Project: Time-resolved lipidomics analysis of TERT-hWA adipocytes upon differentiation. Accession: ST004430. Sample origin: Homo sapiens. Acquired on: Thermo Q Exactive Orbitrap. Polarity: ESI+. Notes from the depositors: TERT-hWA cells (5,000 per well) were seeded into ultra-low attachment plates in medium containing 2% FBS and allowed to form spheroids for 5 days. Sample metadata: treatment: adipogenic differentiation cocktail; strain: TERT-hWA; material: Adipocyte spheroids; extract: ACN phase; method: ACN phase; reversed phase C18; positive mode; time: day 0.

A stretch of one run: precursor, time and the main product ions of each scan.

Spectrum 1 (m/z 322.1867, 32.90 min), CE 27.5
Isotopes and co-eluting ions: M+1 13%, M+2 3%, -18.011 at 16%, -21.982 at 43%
78.9409,351 | 97.0082,999 | 145.0429,333 | 145.1224,383 | 149.9943,373 | 169.9602,383 | 177.8368,424 | 180.8947,341 |
196.9434,332 | 226.2727,359 | 246.1028,339

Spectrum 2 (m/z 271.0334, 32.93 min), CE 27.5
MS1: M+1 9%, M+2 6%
97.0058,282 | 97.0087,247 | 135.0031,999 | 159.0211,200

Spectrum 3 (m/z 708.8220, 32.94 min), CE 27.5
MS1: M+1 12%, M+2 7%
56.9012,35 | 97.0053,80 | 97.0087,224 | 151.1221,37 | 164.9206,60 | 208.8969,37 | 228.9850,97 | 230.7559,38 |
232.9084,472 | 252.7443,39 | 260.1445,40 | 300.8959,999 | 368.8833,493 | 425.4106,45 | 436.8712,67 | 527.0284,43 |
588.1821,54 | 611.9680,40 | 638.9824,42 | 672.4690,46

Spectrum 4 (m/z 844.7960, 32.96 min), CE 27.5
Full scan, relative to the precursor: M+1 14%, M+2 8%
90.9773,179 | 91.8777,64 | 97.0053,138 | 97.0088,232 | 113.0471,66 | 132.9993,70 | 143.0658,65 | 158.9648,130 |
226.9520,122 | 232.8975,115 | 232.9084,184 | 300.8960,999 | 368.8840,652 | 436.8718,459 | 455.6698,70 | 494.7065,76 |
501.4095,75 | 504.8595,171 | 513.3150,79 | 624.6360,78 | 724.6104,79 | 767.9043,73

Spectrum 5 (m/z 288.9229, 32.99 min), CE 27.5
74.0835,18 | 75.0173,20 | 90.9773,999 | 97.0081,64 | 119.8924,20 | 151.9320,20 | 220.9350,165 | 282.2399,24

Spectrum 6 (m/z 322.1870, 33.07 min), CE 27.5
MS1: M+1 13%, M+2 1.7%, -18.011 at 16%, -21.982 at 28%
97.0059,553 | 97.0087,886 | 160.1713,488 | 180.8947,999 | 282.1496,371

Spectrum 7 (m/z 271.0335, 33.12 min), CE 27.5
65.9708,999 | 95.8773,64 | 97.0063,202 | 119.1061,75 | 135.0031,288 | 235.1697,109

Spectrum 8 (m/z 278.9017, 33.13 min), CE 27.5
57.0707,96 | 80.9464,32 | 80.9485,198 | 87.0447,26 | 90.9774,43 | 95.0499,33 | 97.0067,62 | 123.9836,27 |
149.0237,560 | 164.9208,999 | 167.0342,30 | 173.9702,24 | 183.8419,26 | 191.0707,70 | 209.0813,124 | 219.0579,23 |
277.1200,24

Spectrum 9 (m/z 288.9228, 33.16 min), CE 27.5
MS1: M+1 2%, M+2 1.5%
55.9735,14 | 65.9959,132 | 65.9979,31 | 66.0771,13 | 83.1124,14 | 90.9773,999 | 97.0087,25 | 97.8843,13 |
144.9605,12 | 154.0867,14 | 220.9350,188 | 245.1395,15 | 274.9005,15 | 280.9919,15

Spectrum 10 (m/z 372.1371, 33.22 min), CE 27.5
65.8955,470 | 65.8975,999 | 90.9774,280 | 97.0082,361 | 98.9848,425 | 174.9926,257 | 214.1341,108

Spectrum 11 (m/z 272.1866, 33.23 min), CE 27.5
66.0486,876 | 66.0506,532 | 90.9773,999 | 97.0071,545 | 195.1388,641 | 237.1853,319 | 255.1600,357 | 255.2319,148

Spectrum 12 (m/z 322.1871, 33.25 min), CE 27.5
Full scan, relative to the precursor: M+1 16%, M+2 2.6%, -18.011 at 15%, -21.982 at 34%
67.0781,306 | 97.0074,999 | 133.8855,345 | 140.0621,300 | 150.8308,298 | 157.0500,614 | 164.9212,298 | 180.8950,855 |
187.0966,334 | 188.8631,292 | 237.2953,347 | 297.8708,327
